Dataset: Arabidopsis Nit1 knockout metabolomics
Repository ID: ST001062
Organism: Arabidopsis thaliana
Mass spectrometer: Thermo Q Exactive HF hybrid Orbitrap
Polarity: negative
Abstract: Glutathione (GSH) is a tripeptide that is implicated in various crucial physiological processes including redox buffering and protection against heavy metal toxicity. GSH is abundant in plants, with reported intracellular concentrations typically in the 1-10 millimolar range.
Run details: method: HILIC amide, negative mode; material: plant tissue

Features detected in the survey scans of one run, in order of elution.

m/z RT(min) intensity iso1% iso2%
283.078 7.53 8.2e5 4 -
61.996 7.53 5.3e5 - -
303.036 7.53 5.1e5 - -
534.019 7.53 5.0e5 - -
228.993 7.53 4.7e5 - -
165.040 7.53 4.4e5 - -
518.045 7.53 4.2e5 - -
144.077 7.53 3.9e5 - -
117.018 7.53 3.7e5 - -
209.060 7.53 3.1e5 - -
330.104 7.53 2.9e5 - -
116.927 7.53 2.8e5 - -
88.987 7.53 2.6e5 - -
513.209 7.53 2.6e5 - -
188.056 7.53 3.8e6 7 -
236.005 7.53 1.2e6 7 -
172.061 7.53 7.8e5 - -
352.125 7.53 5.9e5 16 -
144.922 7.53 3.9e5 - -
245.043 7.53 3.4e5 - -
272.063 7.54 1.4e6 7 -
363.116 7.54 2.5e5 - -
208.985 7.54 2.4e5 - -
101.023 7.55 2.0e6 - -
260.002 7.56 3.8e5 - -
175.066 7.56 4.3e5 - -
234.023 7.56 3.6e5 - -
115.002 7.58 2.8e6 - -
87.007 7.58 2.5e6 - -
184.058 7.58 3.9e5 - -
248.960 7.59 2.8e6 6 -
180.972 7.59 1.8e6 - -
85.028 7.59 1.7e6 - -
316.948 7.59 1.4e6 - -
384.936 7.59 6.9e5 - -
452.923 7.59 6.0e5 - -
384.080 7.59 5.9e5 - -
231.048 7.59 4.8e5 - -
520.911 7.59 4.5e5 - -
505.032 7.59 4.1e5 - -
346.019 7.59 2.9e5 - -
289.037 7.59 2.7e5 - -
588.898 7.59 2.6e5 - -
238.070 7.59 2.4e5 - -
293.124 7.59 2.4e5 - -
278.032 7.60 1.3e6 - -
332.982 7.60 5.0e5 - -
233.066 7.60 3.2e5 - -
506.024 7.60 2.7e5 - -
201.001 7.60 2.5e5 - -
174.967 7.60 2.5e5 - -
338.074 7.61 4.2e5 - -
311.000 7.61 4.0e5 - -
177.022 7.61 2.7e5 - -
217.033 7.62 2.6e6 - -
504.029 7.62 2.2e6 - -
243.012 7.62 1.7e6 - -
181.071 7.62 1.6e6 - -
95.013 7.62 1.5e6 - -
125.023 7.62 1.1e6 - -
196.022 7.62 1.0e6 - -
73.028 7.62 7.2e5 - -
83.013 7.62 7.2e5 - -
173.006 7.62 7.1e5 - -
341.109 7.62 6.5e5 - -
223.028 7.62 4.9e5 - -
178.047 7.62 3.8e5 - -
182.043 7.62 3.7e5 - -
221.066 7.62 3.1e5 - -
247.044 7.62 2.6e5 - -
237.062 7.62 2.6e5 - -
297.119 7.62 2.3e6 13 -
142.998 7.62 1.9e6 - -
296.135 7.62 1.1e6 - -
116.071 7.62 9.2e5 - -
572.017 7.62 4.6e5 - -
97.028 7.62 3.9e5 - -
115.039 7.62 3.4e5 - -
176.020 7.62 3.3e5 - -
107.034 7.62 3.0e5 - -
343.125 7.63 3.3e6 13 -
309.113 7.63 1.6e6 14 -
106.980 7.63 1.4e6 - -
294.120 7.63 1.2e6 - -
299.098 7.63 1.1e6 - -
326.110 7.63 9.3e5 - -
390.054 7.63 7.2e5 - -
255.072 7.63 3.0e5 - -
424.021 7.63 3.0e5 - -
109.010 7.63 2.4e5 - -
133.066 7.63 1.6e6 - -
182.990 7.63 1.5e6 - -
177.076 7.63 8.3e5 - -
114.055 7.63 7.6e5 - -
293.099 7.63 5.7e5 - -
301.060 7.63 4.7e5 - -
124.006 7.63 3.2e5 - -
168.033 7.64 3.4e6 - -
191.019 7.64 2.5e6 - -
146.045 7.64 1.4e6 - -
160.061 7.64 1.2e6 - -
174.016 7.64 1.2e6 - -
313.130 7.64 1.0e6 - -
315.093 7.64 8.0e5 - -
113.034 7.64 7.7e5 - -
376.038 7.64 5.4e5 - -
209.049 7.64 4.7e5 - -
204.087 7.64 3.7e5 - -
219.051 7.64 3.6e5 - -
172.097 7.65 3.0e6 5 -
422.026 7.65 3.0e6 18 -
193.035 7.65 2.7e6 6 108
188.056 7.65 2.5e6 - -
173.045 7.65 1.1e6 - -
144.029 7.65 9.9e5 - -
167.020 7.65 9.7e5 - -
193.071 7.65 8.7e5 - -
401.112 7.65 7.6e5 - -
341.073 7.65 5.6e5 - -
174.389 7.65 5.4e5 - -
126.019 7.65 5.4e5 - -
175.662 7.65 5.3e5 - -
194.049 7.65 5.2e5 - -
357.083 7.65 4.4e5 - -
216.051 7.65 4.2e5 - -
253.056 7.65 4.1e5 - -
132.029 7.65 4.1e5 - -
447.172 7.65 4.0e5 - -
177.887 7.65 3.4e5 - -
303.035 7.65 3.4e5 - -
297.046 7.65 3.3e5 - -
723.143 7.65 2.9e5 - -
295.067 7.65 3.3e6 11 -
145.013 7.65 2.5e6 - -
238.035 7.65 2.0e6 - -
122.024 7.65 1.8e6 - -
325.078 7.65 1.7e6 - -
361.067 7.65 6.7e5 - -
189.076 7.65 3.5e5 - -
309.047 7.66 2.9e6 - -
173.009 7.66 2.9e6 - -
129.018 7.66 2.6e6 - -
72.992 7.66 9.3e5 - -
351.057 7.66 9.2e5 - -
355.089 7.66 4.2e5 - -
142.050 7.66 3.8e5 - -
360.114 7.67 7.4e5 - -
215.032 7.68 2.3e6 - -
217.029 7.68 7.4e5 - -
338.110 7.68 6.2e5 - -
359.120 7.68 3.6e6 - -
177.040 7.68 3.2e6 7 -
209.066 7.68 2.9e6 9 -
315.094 7.68 2.7e6 - -
162.040 7.68 2.1e6 - -
239.059 7.68 2.1e6 10 3
234.023 7.68 1.3e6 15 -
389.130 7.68 8.3e5 - -
254.015 7.68 7.6e5 - -
120.995 7.68 7.6e5 - -
158.045 7.68 7.5e5 - -
163.024 7.68 7.3e5 - -
260.003 7.68 7.1e5 - -
247.040 7.68 6.5e5 - -
159.029 7.68 6.4e5 - -
189.996 7.68 5.8e5 - -
165.039 7.68 5.7e5 - -
395.096 7.68 5.4e5 - -
222.983 7.68 4.0e5 - -
345.104 7.68 4.0e5 - -
233.080 7.68 3.7e5 - -
321.083 7.68 3.4e5 - -
239.077 7.68 2.8e5 - -
253.093 7.68 2.8e5 - -
236.005 7.68 2.6e5 - -
302.073 7.69 3.3e6 9 -
146.965 7.69 3.1e6 - -
245.043 7.69 2.0e6 - -
267.055 7.69 1.9e6 14 -
201.088 7.69 5.6e5 - -
316.088 7.69 5.3e5 - -
467.167 7.69 5.0e5 - -
403.052 7.69 2.7e5 - -
238.020 7.69 2.6e5 - -
129.975 7.69 2.5e5 - -
382.101 7.71 3.9e5 - -
132.066 7.72 1.3e6 - -
309.119 7.72 8.4e5 15 -
103.002 7.73 4.1e5 - -
500.142 7.73 2.9e5 20 -
146.965 7.74 9.2e5 - -
217.991 7.74 1.6e6 5 -
154.998 7.74 5.2e5 - -
260.024 7.74 4.7e5 - -
215.019 7.74 3.6e5 - -
202.035 7.75 2.4e6 8 -
289.018 7.75 7.6e5 - -
133.040 7.76 6.4e5 9 -
88.039 7.78 1.2e6 4 -
135.029 7.78 6.3e5 - -
